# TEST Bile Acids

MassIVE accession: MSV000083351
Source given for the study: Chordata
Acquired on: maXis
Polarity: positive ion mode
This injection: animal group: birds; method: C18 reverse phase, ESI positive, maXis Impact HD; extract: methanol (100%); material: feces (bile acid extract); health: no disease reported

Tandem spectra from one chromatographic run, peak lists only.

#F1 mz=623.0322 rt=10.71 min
287.9459  0.07
289.9392  0.08
290.9334  0.05
291.9395  0.05
311.9446  0.05
329.9571  0.07
331.9552  0.18
351.9569  0.09
353.9553  0.06
393.9722  0.26
395.9639  0.06
411.9783  0.06
413.9772  0.15
415.9728  0.13
455.9840  0.14
457.9829  0.06
475.9954  0.27
477.9887  0.38
540.0063  1.00
541.0093  0.13
558.0190  0.21
623.0306  0.91

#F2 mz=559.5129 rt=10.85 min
156.9951  0.07
410.9630  0.06
559.5169  1.00

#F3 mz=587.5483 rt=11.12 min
277.9931  0.04
285.0148  0.04
452.2277  0.05
587.5440  1.00

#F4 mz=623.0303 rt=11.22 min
245.9373  0.06
248.9788  0.08
287.9475  0.06
288.9402  0.05
289.9410  0.08
309.9493  0.05
331.9579  0.12
352.9468  0.07
391.9718  0.06
393.9681  0.21
413.9798  0.11
415.9718  0.08
455.9967  0.28
457.9760  0.09
475.9930  0.16
477.9953  0.31
540.0029  1.00
541.0121  0.08
558.0123  0.28
602.0286  0.07
621.4112  0.12
623.0336  0.89

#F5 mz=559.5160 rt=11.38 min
161.0250  0.05
225.0727  0.05
256.0781  0.04
264.1414  0.07
328.0198  0.04
510.9856  0.05
515.3233  0.07
557.4441  0.08
559.5148  1.00

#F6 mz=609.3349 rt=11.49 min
120.0015  0.05
158.9596  0.05
185.0513  0.05
254.9755  0.07
283.2605  0.05
289.0790  0.04
568.9987  0.05
607.3884  0.05
609.3397  1.00

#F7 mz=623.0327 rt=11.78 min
189.9633  0.08
268.9375  0.07
290.9295  0.07
311.9510  0.08
329.9633  0.09
331.9650  0.11
352.9564  0.07
393.9680  0.26
413.9719  0.19
414.9856  0.06
415.9777  0.21
455.9835  0.29
475.9938  0.17
477.9883  0.45
478.9888  0.07
540.0031  1.00
541.0151  0.09
558.0187  0.27
619.4410  0.07
621.4345  0.15
621.5316  0.08
623.0323  0.80

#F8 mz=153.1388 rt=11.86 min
96.0789  0.12
112.1149  0.05
113.1078  0.05
125.1078  0.06
153.1407  1.00

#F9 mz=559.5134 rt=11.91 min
99.9890  0.06
267.0100  0.05
354.9666  0.05
399.0357  0.06
557.4313  0.08
559.5185  1.00

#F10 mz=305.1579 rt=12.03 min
212.2335  0.13
305.1570  1.00

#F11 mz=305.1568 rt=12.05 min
135.0849  0.02
212.2321  0.03
303.1375  0.05
305.1574  1.00

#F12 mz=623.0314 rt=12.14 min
289.9443  0.12
291.9371  0.07
329.9599  0.06
331.9531  0.20
333.9479  0.07
353.9559  0.06
393.9661  0.18
395.9690  0.11
413.9859  0.15
414.9737  0.07
415.9732  0.18
455.9807  0.25
457.9792  0.10
475.9983  0.34
477.9897  0.54
478.9837  0.06
540.0093  0.98
541.0082  0.24
558.0129  0.40
559.0170  0.07
621.4062  0.10
623.0326  1.00

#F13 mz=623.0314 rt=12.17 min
99.9954  0.06
125.9899  0.07
216.9213  0.10
226.9548  0.17
289.9405  0.09
290.9276  0.10
331.9559  0.11
349.9632  0.07
351.9598  0.09
371.9665  0.06
393.9763  0.22
413.9787  0.11
415.9740  0.11
455.9846  0.27
457.9844  0.07
475.9946  0.25
477.9888  0.42
478.9839  0.07
540.0072  0.87
541.0076  0.15
558.0190  0.32
623.0318  1.00

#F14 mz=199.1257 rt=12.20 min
96.9349  0.04
102.9452  0.03
103.0483  0.04
137.0602  0.03
138.0641  0.05
141.0499  0.05
142.0337  0.04
147.0836  0.04
148.9783  0.15
150.9761  0.05
153.0460  0.14
154.0558  0.10
156.1734  0.10
159.0910  0.04
169.0432  0.12
169.0789  0.23
170.0747  0.06
171.0919  0.03
173.0390  0.06
178.0056  0.08
181.1159  1.00
182.1136  0.19

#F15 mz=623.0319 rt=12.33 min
274.9316  0.04
289.9425  0.08
331.9551  0.10
351.9602  0.06
353.9565  0.05
373.9647  0.05
393.9724  0.19
395.9660  0.05
413.9764  0.12
415.9704  0.16
455.9863  0.19
457.9821  0.07
475.9938  0.18
477.9899  0.31
478.9865  0.06
540.0055  0.94
541.0112  0.10
558.0151  0.32
559.0209  0.04
623.0332  1.00

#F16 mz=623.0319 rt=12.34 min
287.9486  0.05
289.9427  0.07
290.9255  0.04
291.9393  0.04
331.9525  0.13
333.9506  0.05
351.9611  0.08
352.9447  0.04
353.9528  0.05
393.9710  0.21
395.9673  0.05
413.9750  0.11
415.9713  0.14
455.9858  0.18
457.9802  0.06
475.9944  0.25
477.9886  0.39
478.9892  0.07
540.0052  1.00
541.0091  0.10
558.0169  0.35
623.0316  0.97

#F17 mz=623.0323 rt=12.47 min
287.9483  0.04
289.9431  0.06
291.9388  0.04
331.9535  0.11
333.9492  0.04
351.9593  0.06
353.9547  0.04
373.9666  0.04
393.9694  0.17
413.9755  0.12
415.9713  0.12
455.9865  0.17
457.9820  0.06
475.9943  0.19
477.9893  0.39
478.9857  0.04
540.0058  0.90
541.0071  0.10
558.0153  0.31
559.0203  0.04
623.0315  1.00

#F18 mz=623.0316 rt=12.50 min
287.9462  0.04
289.9436  0.07
290.9276  0.05
291.9388  0.04
329.9572  0.04
331.9535  0.11
351.9596  0.10
353.9553  0.05
373.9638  0.04
393.9698  0.22
413.9747  0.12
415.9725  0.15
455.9879  0.19
457.9811  0.06
475.9924  0.20
477.9886  0.39
478.9884  0.04
540.0052  0.95
541.0074  0.12
558.0180  0.30
559.0200  0.04
623.0310  1.00

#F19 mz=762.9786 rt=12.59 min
439.9215  0.07
455.9841  0.08
475.9950  0.09
477.9853  0.10
501.9987  0.10
540.0161  0.14
602.0261  0.50
622.0256  0.11
675.9534  0.07
677.9697  0.73
678.9697  0.19
679.9769  0.07
693.9813  0.14
695.9761  1.00
696.9821  0.15
711.9728  0.14
713.9828  0.08
721.9536  0.82
722.9644  0.16
737.9684  0.09
739.9643  0.42
740.9647  0.08

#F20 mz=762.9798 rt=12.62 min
226.8976  0.11
250.9446  0.11
284.9141  0.08
308.9294  0.08
501.9957  0.07
510.8366  0.07
519.9997  0.09
540.0013  0.31
582.0204  0.08
602.0225  0.39
635.9504  0.07
675.9783  0.10
677.9651  0.82
678.9767  0.09
694.9752  0.10
695.9747  1.00
696.9712  0.16
713.9662  0.07
721.9562  0.67
722.9558  0.10
739.9616  0.69
740.9670  0.25

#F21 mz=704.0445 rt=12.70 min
282.8863  0.07
284.9109  0.06
285.8788  0.05
401.8772  0.05
429.2235  0.05
442.9776  0.06
540.0064  0.05
600.6411  0.05
602.0268  0.14
622.0393  0.09
623.0201  0.09
644.0107  1.00
645.0156  0.16
659.9685  0.08

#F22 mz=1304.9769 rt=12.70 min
266.9230  0.05
282.8824  0.04
284.9175  0.05
301.0554  0.03
582.0191  0.03
622.0342  0.29
624.0494  0.04
681.9426  0.07
683.9679  0.17
685.9654  0.05
701.9625  1.00
702.9656  0.16
703.9553  0.37
704.9496  0.07
706.0008  0.05
711.9614  0.06
713.9584  0.04
722.9724  0.04
922.0074  0.03
1032.2806  0.06
1196.6085  0.04
1304.9697  0.17

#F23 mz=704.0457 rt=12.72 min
250.9406  0.07
308.9366  0.06
326.8608  0.05
466.8394  0.05
522.6723  0.06
533.3280  0.06
602.0240  0.23
603.0323  0.07
622.0403  0.24
639.9419  0.06
644.0121  1.00
645.0253  0.10
646.0236  0.05
677.9955  0.06
682.5501  0.06
685.9772  0.07

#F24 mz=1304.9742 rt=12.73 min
177.0488  0.05
286.9007  0.04
535.8592  0.04
602.0251  0.06
622.0326  0.39
623.0264  0.06
683.9469  0.18
685.9400  0.05
701.9614  1.00
702.9664  0.10
703.9644  0.42
704.9899  0.04
705.9680  0.06
711.9511  0.11
833.1565  0.04
851.9072  0.06
1272.5568  0.06
1304.9683  0.34

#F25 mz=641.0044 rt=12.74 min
472.7571  0.09
490.5075  0.13
602.0230  1.00
603.0266  0.19
622.0297  0.27

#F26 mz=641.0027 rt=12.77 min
250.9369  0.11
310.9847  0.08
409.7759  0.09
512.2829  0.08
540.0017  0.08
552.5984  0.09
553.2256  0.08
602.0223  1.00
603.0261  0.21
622.0330  0.26

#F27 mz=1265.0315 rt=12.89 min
622.0295  0.23
644.0127  1.00
645.0185  0.17
646.0131  0.04

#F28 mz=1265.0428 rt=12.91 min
282.9046  0.03
622.0231  0.17
623.0460  0.03
644.0153  1.00
645.0081  0.21
646.0137  0.05
808.1725  0.03
858.1722  0.03

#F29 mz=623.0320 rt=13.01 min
269.9383  0.04
287.9469  0.04
289.9440  0.05
291.9415  0.04
331.9539  0.10
351.9602  0.07
353.9560  0.04
393.9708  0.20
395.9644  0.04
413.9764  0.14
415.9741  0.12
455.9872  0.19
457.9845  0.06
475.9936  0.22
477.9890  0.35
478.9910  0.04
540.0064  0.96
541.0100  0.11
558.0178  0.32
559.0213  0.04
623.0324  1.00

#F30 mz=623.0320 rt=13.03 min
287.9479  0.04
289.9432  0.06
331.9534  0.09
351.9606  0.07
353.9545  0.04
393.9693  0.20
413.9767  0.11
415.9722  0.11
455.9863  0.15
457.9837  0.06
475.9932  0.19
477.9890  0.36
478.9860  0.04
540.0057  0.89
541.0074  0.11
558.0163  0.29
559.0198  0.04
623.0314  1.00
